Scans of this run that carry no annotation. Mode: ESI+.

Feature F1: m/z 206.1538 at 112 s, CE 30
{57.009, 5%};{63.021, 6%};{73.104, 5%};{114.068, 7%};{136.891, 5%};{171.956, 6%};{206.154, 100%}

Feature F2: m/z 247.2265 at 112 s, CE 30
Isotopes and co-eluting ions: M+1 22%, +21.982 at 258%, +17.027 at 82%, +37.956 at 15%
{62.072, 15%};{68.988, 12%};{84.962, 11%};{210.902, 24%};{210.914, 100%}

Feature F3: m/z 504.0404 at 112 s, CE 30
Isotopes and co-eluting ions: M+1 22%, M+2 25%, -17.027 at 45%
{60.065, 64%};{144.019, 67%};{286.736, 90%};{309.104, 67%};{328.935, 80%};{345.301, 69%};{487.013, 100%}

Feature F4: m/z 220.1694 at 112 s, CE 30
{101.055, 9%};{202.123, 11%};{220.169, 100%}

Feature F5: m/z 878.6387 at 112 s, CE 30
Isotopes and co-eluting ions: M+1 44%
{115.903, 42%};{133.908, 50%};{257.963, 46%};{296.207, 49%};{302.791, 100%};{316.836, 59%};{451.481, 54%};{534.146, 52%};{538.083, 55%};{552.098, 63%};{566.573, 51%}

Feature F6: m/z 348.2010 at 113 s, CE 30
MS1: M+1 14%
{62.058, 13%};{113.060, 37%};{153.016, 10%};{211.222, 22%};{211.234, 100%};{299.164, 10%};{302.791, 31%}

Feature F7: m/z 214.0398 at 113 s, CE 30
{112.979, 18%};{153.839, 21%};{191.023, 100%};{214.039, 38%}

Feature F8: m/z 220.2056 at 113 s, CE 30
{62.024, 9%};{79.106, 8%};{202.122, 12%};{220.206, 100%}

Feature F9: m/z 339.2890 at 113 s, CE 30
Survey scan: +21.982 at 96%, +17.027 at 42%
{114.052, 65%};{116.867, 65%};{119.111, 60%};{125.008, 64%};{171.216, 62%};{201.952, 67%};{270.194, 67%};{302.797, 100%}

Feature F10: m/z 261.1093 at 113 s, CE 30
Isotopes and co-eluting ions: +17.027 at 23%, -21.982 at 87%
{94.015, 37%};{136.841, 35%};{213.135, 100%};{213.146, 77%};{233.023, 49%};{261.111, 55%}

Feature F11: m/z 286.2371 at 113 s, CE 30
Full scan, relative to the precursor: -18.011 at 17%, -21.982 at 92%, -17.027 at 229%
{51.881, 23%};{54.362, 27%};{58.616, 20%};{58.627, 22%};{59.175, 23%};{62.075, 24%};{62.144, 22%};{81.668, 26%};{89.725, 24%};{92.566, 26%};{149.606, 29%};{190.189, 24%};{195.665, 25%};{214.605, 100%};{239.019, 27%};{252.454, 27%}

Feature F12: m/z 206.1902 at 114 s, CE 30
{62.023, 10%};{77.956, 8%};{99.976, 7%};{115.883, 8%};{188.107, 11%};{206.190, 100%}

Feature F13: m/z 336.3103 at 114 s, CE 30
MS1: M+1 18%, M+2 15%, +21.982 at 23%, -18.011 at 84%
{52.043, 13%};{61.913, 13%};{62.030, 17%};{89.060, 21%};{212.067, 100%};{302.789, 30%}

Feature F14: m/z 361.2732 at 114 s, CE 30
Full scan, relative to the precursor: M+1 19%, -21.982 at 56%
{67.993, 61%};{81.070, 76%};{152.835, 62%};{217.100, 59%};{245.020, 54%};{254.213, 62%};{272.816, 68%};{292.185, 73%};{302.788, 100%}

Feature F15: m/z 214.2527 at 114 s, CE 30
{59.990, 11%};{191.024, 62%};{214.253, 100%}

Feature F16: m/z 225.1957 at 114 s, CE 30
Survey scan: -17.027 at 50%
{51.939, 16%};{74.954, 17%};{85.028, 15%};{97.031, 16%};{100.112, 36%};{163.963, 16%};{183.094, 16%};{204.093, 16%};{225.195, 100%}

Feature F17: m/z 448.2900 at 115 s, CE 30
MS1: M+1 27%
{62.020, 62%};{222.777, 63%};{302.172, 52%};{302.789, 100%};{303.176, 50%}

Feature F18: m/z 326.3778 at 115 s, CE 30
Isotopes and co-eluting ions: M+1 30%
{62.085, 13%};{63.086, 12%};{68.023, 11%};{87.044, 12%};{98.984, 14%};{114.900, 12%};{139.968, 12%};{225.147, 13%};{302.797, 21%};{326.377, 100%}

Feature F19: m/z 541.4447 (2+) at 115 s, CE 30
{92.260, 31%};{93.865, 31%};{110.950, 27%};{118.816, 28%};{133.086, 31%};{144.273, 27%};{173.274, 28%};{192.852, 27%};{214.608, 100%};{214.619, 37%};{243.449, 29%};{255.001, 30%};{271.038, 29%};{302.799, 32%};{420.101, 29%};{438.588, 30%};{670.876, 34%};{736.679, 47%}

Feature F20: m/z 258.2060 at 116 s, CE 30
{50.076, 44%};{58.066, 48%};{103.999, 40%};{154.812, 47%};{214.898, 100%};{214.908, 58%};{219.918, 51%}

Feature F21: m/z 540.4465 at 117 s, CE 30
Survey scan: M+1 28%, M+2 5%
{62.075, 12%};{62.077, 12%};{89.060, 50%};{133.086, 36%};{210.860, 37%};{210.876, 100%};{210.886, 37%};{302.788, 28%};{302.805, 12%};{351.687, 13%}

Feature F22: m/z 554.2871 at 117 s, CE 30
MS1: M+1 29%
{61.057, 69%};{63.931, 62%};{117.931, 67%};{214.788, 68%};{259.988, 64%};{284.775, 62%};{291.113, 74%};{302.792, 100%};{530.873, 70%}

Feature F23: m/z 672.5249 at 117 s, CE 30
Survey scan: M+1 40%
{56.948, 26%};{57.013, 27%};{61.991, 35%};{89.024, 31%};{89.060, 100%};{133.086, 60%};{195.835, 27%};{247.074, 26%};{271.993, 27%};{302.789, 35%};{335.200, 29%};{335.292, 33%};{385.983, 30%};{461.659, 32%};{482.462, 29%};{494.092, 34%};{546.253, 39%};{657.676, 31%};{667.173, 33%}

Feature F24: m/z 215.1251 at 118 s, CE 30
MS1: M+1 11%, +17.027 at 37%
{110.073, 12%};{203.913, 14%};{215.125, 100%}

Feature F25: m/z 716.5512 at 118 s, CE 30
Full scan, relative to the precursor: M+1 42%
{50.078, 28%};{54.895, 25%};{59.913, 23%};{62.017, 45%};{88.872, 27%};{89.060, 100%};{115.849, 30%};{123.020, 33%};{133.086, 59%};{192.808, 28%};{211.902, 27%};{228.738, 29%};{302.792, 47%};{330.927, 35%};{506.185, 29%};{654.099, 33%};{711.923, 32%}

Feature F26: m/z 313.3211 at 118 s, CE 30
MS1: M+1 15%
{61.998, 61%};{104.982, 40%};{132.138, 44%};{141.818, 43%};{142.159, 76%};{193.838, 39%};{213.843, 100%};{213.855, 90%};{257.197, 43%};{269.321, 40%};{302.799, 46%};{306.869, 52%};{313.321, 81%}

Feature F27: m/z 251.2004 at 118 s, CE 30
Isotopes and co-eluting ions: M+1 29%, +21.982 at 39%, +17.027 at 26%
{59.050, 100%};{66.962, 34%};{133.101, 34%};{180.903, 31%};{227.907, 51%}

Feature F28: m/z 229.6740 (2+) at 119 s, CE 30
{51.907, 7%};{52.591, 7%};{53.434, 7%};{63.449, 7%};{84.932, 7%};{87.968, 7%};{125.406, 8%};{146.933, 7%};{148.747, 7%};{214.614, 24%};{229.674, 100%};{247.753, 7%};{267.377, 7%};{281.428, 7%};{319.473, 8%};{373.451, 7%}

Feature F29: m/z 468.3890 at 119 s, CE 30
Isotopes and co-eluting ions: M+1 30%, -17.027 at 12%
{89.060, 94%};{109.990, 42%};{133.086, 100%};{159.071, 36%};{177.849, 35%};{214.107, 99%};{214.119, 56%};{243.263, 42%};{320.072, 40%}

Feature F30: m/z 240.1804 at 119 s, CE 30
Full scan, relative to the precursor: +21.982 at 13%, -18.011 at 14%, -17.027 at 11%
{73.029, 56%};{89.060, 59%};{133.086, 44%};{139.917, 33%};{195.122, 67%};{197.126, 36%};{213.817, 52%};{213.829, 100%};{217.040, 45%}

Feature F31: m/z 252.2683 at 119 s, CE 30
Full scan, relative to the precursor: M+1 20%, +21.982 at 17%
{56.050, 19%};{90.977, 17%};{99.980, 16%};{212.891, 33%};{212.903, 100%};{214.899, 16%};{252.268, 45%}

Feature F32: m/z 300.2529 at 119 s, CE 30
{50.002, 4%};{51.969, 4%};{56.050, 6%};{66.045, 4%};{69.888, 4%};{121.101, 5%};{252.268, 24%};{264.268, 19%};{282.279, 100%}

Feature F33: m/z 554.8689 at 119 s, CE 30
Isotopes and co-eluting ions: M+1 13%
{54.938, 11%};{62.058, 12%};{81.953, 11%};{83.107, 10%};{98.985, 11%};{102.928, 10%};{103.085, 10%};{122.944, 12%};{140.852, 12%};{177.096, 10%};{211.225, 24%};{211.237, 100%};{302.784, 19%};{332.363, 13%}

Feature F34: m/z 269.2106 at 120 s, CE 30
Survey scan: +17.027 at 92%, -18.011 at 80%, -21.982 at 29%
{50.905, 64%};{72.934, 78%};{124.935, 82%};{149.938, 86%};{182.104, 74%};{183.095, 76%};{228.232, 100%};{263.865, 78%}

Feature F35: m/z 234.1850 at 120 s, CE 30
{59.971, 8%};{101.013, 8%};{176.969, 8%};{234.185, 100%}

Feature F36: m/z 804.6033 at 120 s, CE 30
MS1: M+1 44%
{56.042, 19%};{89.060, 47%};{154.832, 19%};{213.197, 100%};{302.787, 28%};{396.991, 24%};{472.207, 22%}

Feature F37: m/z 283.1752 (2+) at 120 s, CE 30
{50.793, 22%};{51.251, 21%};{52.627, 25%};{52.938, 28%};{56.050, 30%};{59.776, 24%};{61.986, 31%};{72.478, 30%};{76.340, 26%};{83.958, 24%};{89.060, 59%};{89.134, 29%};{119.407, 25%};{133.086, 29%};{138.978, 27%};{153.726, 26%};{169.034, 30%};{169.770, 28%};{214.610, 100%};{253.272, 63%};{265.272, 37%};{277.321, 26%};{302.785, 43%};{473.164, 32%}

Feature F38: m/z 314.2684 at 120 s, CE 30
{68.918, 79%};{71.056, 74%};{126.109, 86%};{302.786, 100%}

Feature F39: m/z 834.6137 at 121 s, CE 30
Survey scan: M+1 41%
{86.973, 25%};{89.060, 57%};{212.864, 100%};{212.876, 56%};{228.088, 28%};{234.092, 29%};{266.145, 29%};{302.785, 48%};{302.802, 32%};{551.888, 30%};{658.256, 34%};{661.782, 27%};{710.652, 34%};{751.399, 28%}

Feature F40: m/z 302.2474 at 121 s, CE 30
{80.055, 39%};{150.869, 41%};{180.099, 42%};{266.051, 38%};{302.247, 100%}

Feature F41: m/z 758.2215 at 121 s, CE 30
{117.008, 82%};{121.845, 84%};{142.982, 80%};{162.859, 78%};{195.787, 84%};{391.362, 82%};{689.668, 85%};{698.445, 100%}

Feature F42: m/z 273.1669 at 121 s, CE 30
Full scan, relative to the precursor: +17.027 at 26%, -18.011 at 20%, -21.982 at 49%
{53.046, 10%};{96.954, 10%};{150.114, 11%};{273.167, 100%}

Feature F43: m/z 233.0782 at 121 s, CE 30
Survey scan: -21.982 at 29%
{56.037, 95%};{72.060, 83%};{80.030, 100%};{121.119, 86%};{225.273, 83%};{233.078, 82%}

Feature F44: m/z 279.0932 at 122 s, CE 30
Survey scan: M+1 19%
{131.842, 6%};{149.023, 19%};{159.930, 6%};{212.036, 47%};{279.093, 100%}

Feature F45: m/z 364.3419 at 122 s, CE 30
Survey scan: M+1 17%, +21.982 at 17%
{65.893, 62%};{179.101, 51%};{185.158, 53%};{222.242, 53%};{302.791, 100%};{343.875, 55%}

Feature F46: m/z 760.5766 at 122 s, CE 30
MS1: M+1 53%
{65.947, 34%};{89.060, 100%};{133.086, 46%};{299.134, 36%};{299.956, 31%};{302.791, 91%};{368.693, 31%};{384.959, 32%};{456.728, 36%};{461.029, 34%};{716.594, 38%}

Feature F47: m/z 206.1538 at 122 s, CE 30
{90.122, 5%};{116.843, 5%};{161.156, 5%};{165.155, 5%};{183.038, 8%};{206.154, 100%}

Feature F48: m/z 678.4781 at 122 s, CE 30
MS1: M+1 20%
{52.935, 27%};{63.085, 23%};{179.147, 27%};{214.932, 100%};{219.077, 28%};{268.066, 25%};{302.795, 32%};{349.108, 24%};{391.690, 25%};{414.058, 26%};{523.466, 27%};{584.772, 34%};{627.307, 29%}

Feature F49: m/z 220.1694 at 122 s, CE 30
{130.906, 10%};{147.053, 11%};{213.908, 22%};{213.920, 40%};{220.169, 100%}

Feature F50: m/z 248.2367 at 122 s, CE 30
{78.033, 13%};{129.897, 12%};{132.899, 12%};{158.894, 13%};{158.948, 13%};{248.237, 100%}

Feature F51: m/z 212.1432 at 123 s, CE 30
{74.107, 8%};{89.060, 41%};{109.150, 8%};{113.045, 7%};{133.086, 23%};{195.122, 29%};{212.143, 100%}

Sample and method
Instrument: Thermo Q Exactive HF-X Orbitrap
Method: data-dependent MS2, positive mode
Run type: pooled QC
Sample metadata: material: Hep3B Cells; chromatography: Reversed phase; Thermo Accucore C30 (150 x 2.1mm,2.6um)
Title: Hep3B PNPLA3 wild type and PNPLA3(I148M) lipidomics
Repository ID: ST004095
